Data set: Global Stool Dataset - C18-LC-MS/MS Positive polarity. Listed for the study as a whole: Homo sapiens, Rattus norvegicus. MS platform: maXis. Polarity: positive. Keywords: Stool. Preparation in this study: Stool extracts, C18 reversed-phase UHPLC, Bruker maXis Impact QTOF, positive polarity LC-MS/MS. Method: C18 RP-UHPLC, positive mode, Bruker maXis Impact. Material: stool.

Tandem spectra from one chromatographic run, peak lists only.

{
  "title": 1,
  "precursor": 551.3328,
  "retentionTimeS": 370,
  "mzs": [299.1602, 300.1680, 301.1757, 302.1786, 424.2384, 425.2453, 426.2546, 427.2577, 549.3167, 551.3323],
  "intensities": [27, 57, 76, 17, 8, 13, 100, 33, 15, 48]
}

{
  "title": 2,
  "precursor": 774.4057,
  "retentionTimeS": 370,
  "mzs": [101.0552, 180.0938, 345.1635, 357.1631, 358.1668, 470.2428, 482.2395, 649.3298, 650.3373, 774.4047],
  "intensities": [10, 20, 11, 62, 18, 10, 26, 62, 32, 100]
}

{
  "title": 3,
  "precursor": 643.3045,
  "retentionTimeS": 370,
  "mzs": [150.0840, 177.0992, 180.0923, 275.1604, 291.1557, 303.1548, 393.1451, 500.2132, 518.2241, 643.2997],
  "intensities": [42, 43, 100, 70, 43, 76, 38, 72, 76, 79]
}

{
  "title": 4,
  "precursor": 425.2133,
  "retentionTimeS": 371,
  "mzs": [107.0790, 144.0743, 168.0951, 169.0962, 180.0913, 209.0791, 258.0951, 263.1244, 323.1433, 339.1412],
  "intensities": [83, 75, 90, 70, 83, 76, 87, 75, 80, 100]
}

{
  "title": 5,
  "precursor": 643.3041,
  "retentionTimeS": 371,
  "mzs": [150.0847, 168.0944, 180.0934, 275.1627, 291.1575, 293.1705, 303.1571, 432.1923, 500.2196, 643.3030],
  "intensities": [44, 42, 98, 70, 100, 43, 61, 45, 68, 65]
}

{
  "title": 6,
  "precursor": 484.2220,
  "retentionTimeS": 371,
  "mzs": [108.0758, 133.0808, 150.0833, 168.0919, 180.0939, 194.0711, 287.1604, 288.1680, 315.1547, 316.1581],
  "intensities": [19, 8, 17, 8, 47, 11, 55, 19, 100, 25]
}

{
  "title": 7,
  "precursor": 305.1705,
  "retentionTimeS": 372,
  "mzs": [105.0657, 121.0838, 122.0894, 138.0847, 164.0616, 164.0972, 179.0833, 180.0925, 181.0940, 182.1080],
  "intensities": [17, 20, 46, 18, 15, 21, 17, 100, 30, 37]
}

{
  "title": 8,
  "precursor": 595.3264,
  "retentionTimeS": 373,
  "mzs": [115.0702, 133.0807, 166.0792, 177.1040, 180.0943, 344.1590, 345.1671, 470.2469, 471.2489, 595.3260],
  "intensities": [22, 18, 14, 18, 34, 19, 81, 100, 34, 72]
}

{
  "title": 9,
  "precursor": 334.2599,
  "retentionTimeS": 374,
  "mzs": [91.0519, 107.0804, 119.0790, 189.0509, 189.0837, 192.0636, 242.2029, 251.1323, 271.1220, 334.2592],
  "intensities": [23, 24, 29, 27, 23, 27, 100, 20, 21, 45]
}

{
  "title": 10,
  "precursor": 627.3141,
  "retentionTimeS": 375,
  "mzs": [115.0708, 180.0945, 343.1520, 361.1607, 377.1542, 466.2145, 468.2290, 484.2200, 486.2398, 502.2327],
  "intensities": [76, 100, 22, 48, 76, 42, 51, 22, 42, 34]
}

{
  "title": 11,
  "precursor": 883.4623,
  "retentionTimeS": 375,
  "mzs": [343.1522, 466.2182, 468.2318, 589.2787, 591.2941, 592.2968, 593.3094, 760.4014, 881.4515, 883.4548],
  "intensities": [35, 34, 46, 30, 100, 38, 34, 32, 39, 90]
}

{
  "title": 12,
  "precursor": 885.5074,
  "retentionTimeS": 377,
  "mzs": [180.1007, 343.1647, 344.1678, 468.2475, 469.2525, 591.3170, 593.3321, 760.4233, 883.4872, 885.5071],
  "intensities": [18, 60, 16, 59, 25, 32, 36, 40, 42, 100]
}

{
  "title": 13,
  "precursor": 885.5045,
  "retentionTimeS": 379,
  "mzs": [343.1602, 466.2309, 468.2454, 469.2519, 591.3099, 593.3287, 760.4191, 761.4272, 883.4895, 885.5021],
  "intensities": [41, 13, 51, 20, 16, 36, 36, 16, 22, 100]
}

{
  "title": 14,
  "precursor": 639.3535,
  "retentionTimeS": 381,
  "mzs": [168.0698, 180.1056, 181.1090, 305.1928, 347.1685, 348.1699, 470.2747],
  "intensities": [7, 100, 13, 4, 48, 7, 10]
}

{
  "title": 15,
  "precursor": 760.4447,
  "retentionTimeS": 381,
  "mzs": [180.1078, 343.1725, 344.1750, 456.2595, 468.2588, 469.2617, 760.4467],
  "intensities": [10, 100, 27, 5, 33, 11, 24]
}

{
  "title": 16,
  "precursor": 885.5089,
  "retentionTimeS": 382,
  "mzs": [180.1006, 343.1631, 456.2497, 468.2469, 469.2502, 593.3310, 594.3342, 760.4262, 761.4314, 885.5085],
  "intensities": [15, 29, 12, 51, 20, 54, 20, 26, 12, 100]
}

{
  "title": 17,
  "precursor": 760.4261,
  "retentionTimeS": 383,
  "mzs": [180.0999, 343.1637, 344.1663, 345.1761, 456.2481, 468.2476, 469.2486, 472.2488, 758.4247, 760.4245],
  "intensities": [10, 100, 20, 5, 5, 34, 9, 6, 6, 33]
}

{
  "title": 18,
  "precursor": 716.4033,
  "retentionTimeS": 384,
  "mzs": [115.0726, 133.0824, 166.0844, 168.0968, 177.1068, 180.0968, 247.1423, 293.1766, 305.1805, 714.3828],
  "intensities": [100, 26, 19, 25, 21, 56, 19, 23, 22, 18]
}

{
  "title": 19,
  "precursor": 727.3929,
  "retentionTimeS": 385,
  "mzs": [102.0658, 115.0720, 124.0767, 133.0818, 159.1012, 177.1064, 180.0974, 293.1818, 434.2524, 727.3962],
  "intensities": [8, 100, 10, 27, 7, 22, 30, 10, 8, 19]
}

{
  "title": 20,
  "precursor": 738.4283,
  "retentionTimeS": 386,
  "mzs": [115.0759, 133.0860, 166.0855, 177.1114, 180.1011, 181.1034, 275.1725, 305.1854, 434.2282, 736.9166],
  "intensities": [51, 21, 8, 9, 100, 16, 8, 12, 20, 8]
}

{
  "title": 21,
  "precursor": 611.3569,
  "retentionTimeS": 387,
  "mzs": [108.0825, 150.0937, 166.0887, 168.1048, 169.1083, 180.1050, 275.1803, 276.1827, 293.1912, 294.1943],
  "intensities": [12, 41, 10, 100, 13, 57, 50, 9, 77, 15]
}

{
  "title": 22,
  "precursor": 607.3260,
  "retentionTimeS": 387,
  "mzs": [148.0781, 150.0936, 166.0887, 167.0925, 168.1047, 180.1041, 273.1657, 275.1800, 291.1766, 293.1909],
  "intensities": [27, 44, 96, 13, 100, 23, 15, 48, 23, 83]
}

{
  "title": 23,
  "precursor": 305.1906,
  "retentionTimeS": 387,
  "mzs": [108.0830, 148.0777, 150.0941, 166.0865, 180.1043, 215.1203, 233.1645, 243.1534, 244.1584, 303.1771],
  "intensities": [37, 45, 100, 35, 46, 23, 18, 74, 32, 18]
}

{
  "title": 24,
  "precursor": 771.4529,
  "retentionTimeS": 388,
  "mzs": [115.0776, 133.0883, 155.1038, 159.1010, 177.1144, 179.1065, 180.1041, 293.1898, 316.2009, 771.4541],
  "intensities": [93, 37, 24, 25, 42, 21, 71, 26, 21, 100]
}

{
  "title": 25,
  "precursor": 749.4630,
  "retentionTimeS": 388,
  "mzs": [115.0777, 124.0806, 130.0718, 168.1057, 180.1039, 181.1080, 293.1903, 303.1753, 420.2045, 464.2320],
  "intensities": [100, 27, 18, 53, 96, 23, 33, 29, 21, 20]
}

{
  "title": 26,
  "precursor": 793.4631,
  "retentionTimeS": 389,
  "mzs": [115.0773, 116.0778, 133.0870, 177.1146, 180.1043, 500.2886, 502.2720, 595.3557, 790.4479, 793.4619],
  "intensities": [98, 14, 53, 20, 47, 15, 15, 16, 16, 100]
}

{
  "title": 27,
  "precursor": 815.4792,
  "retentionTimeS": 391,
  "mzs": [115.0777, 116.0775, 124.0818, 126.0953, 133.0882, 155.0747, 177.1137, 180.1042, 303.1797, 815.4678],
  "intensities": [100, 15, 19, 18, 24, 18, 25, 37, 17, 42]
}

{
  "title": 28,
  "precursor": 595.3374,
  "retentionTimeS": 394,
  "mzs": [166.0822, 168.0985, 180.0978, 288.1554, 305.1794, 345.1736, 430.2615, 470.2567, 471.2589, 595.3351],
  "intensities": [11, 14, 100, 9, 49, 29, 30, 50, 13, 24]
}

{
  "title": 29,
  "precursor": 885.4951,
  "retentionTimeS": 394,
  "mzs": [180.0979, 301.1483, 343.1598, 468.2388, 469.2449, 593.3220, 594.3262, 595.3284, 760.4075, 885.4966],
  "intensities": [11, 20, 19, 26, 7, 100, 48, 11, 9, 35]
}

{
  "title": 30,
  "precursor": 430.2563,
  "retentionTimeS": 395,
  "mzs": [105.0677, 124.0716, 136.1070, 161.1238, 180.0959, 259.1707, 271.1976, 303.1587, 412.2983, 414.3242],
  "intensities": [13, 15, 100, 20, 29, 22, 21, 18, 13, 20]
}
